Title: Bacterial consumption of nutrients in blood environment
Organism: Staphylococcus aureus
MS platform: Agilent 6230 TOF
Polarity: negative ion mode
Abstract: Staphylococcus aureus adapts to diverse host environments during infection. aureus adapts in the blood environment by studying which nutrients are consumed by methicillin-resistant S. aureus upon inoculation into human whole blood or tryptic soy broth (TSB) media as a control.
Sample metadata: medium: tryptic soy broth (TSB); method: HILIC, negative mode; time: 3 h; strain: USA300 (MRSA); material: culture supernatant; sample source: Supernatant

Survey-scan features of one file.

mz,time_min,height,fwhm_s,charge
161.008,1.15,3.6e4,4,-
232.115,1.15,3.5e4,4,-
397.047,1.15,3.4e4,4,-
210.993,1.15,3.2e4,9,-
182.998,1.15,3.1e4,13,-
291.999,1.15,2.4e4,6,-
213.010,1.15,2.3e4,15,-
486.198,1.15,1.9e4,5,-
582.192,1.15,1.7e4,4,-
404.135,1.15,1.6e4,9,-
457.165,1.15,1.4e4,6,-
363.026,1.15,1.4e4,22,-
210.029,1.15,1.4e4,5,-
557.221,1.15,1.2e4,9,-
446.162,1.15,1.1e4,12,-
445.155,1.15,1.0e4,4,-
137.968,1.15,9.9e3,13,-
579.196,1.15,8.4e3,9,-
419.132,1.17,4.9e4,5,-
481.149,1.17,4.7e4,5,-
101.023,1.17,4.7e4,5,-
452.100,1.17,4.6e4,4,-
142.992,1.17,4.2e4,5,-
197.013,1.17,2.1e4,11,-
532.200,1.17,1.9e4,5,-
518.191,1.17,1.7e4,5,-
538.168,1.17,1.7e4,6,-
405.148,1.17,1.6e4,7,-
633.242,1.17,1.5e4,4,-
376.121,1.17,1.3e4,5,-
259.017,1.17,1.2e4,10,-
1024.005,1.18,4.1e4,4,-
180.980,1.18,3.0e4,28,-
617.230,1.18,3.0e4,5,1
232.029,1.18,2.9e4,13,-
391.130,1.18,1.4e4,11,-
354.093,1.18,1.0e4,7,-
158.080,1.20,4.1e4,5,-
345.963,1.22,3.2e4,11,1
172.096,1.22,2.7e4,4,-
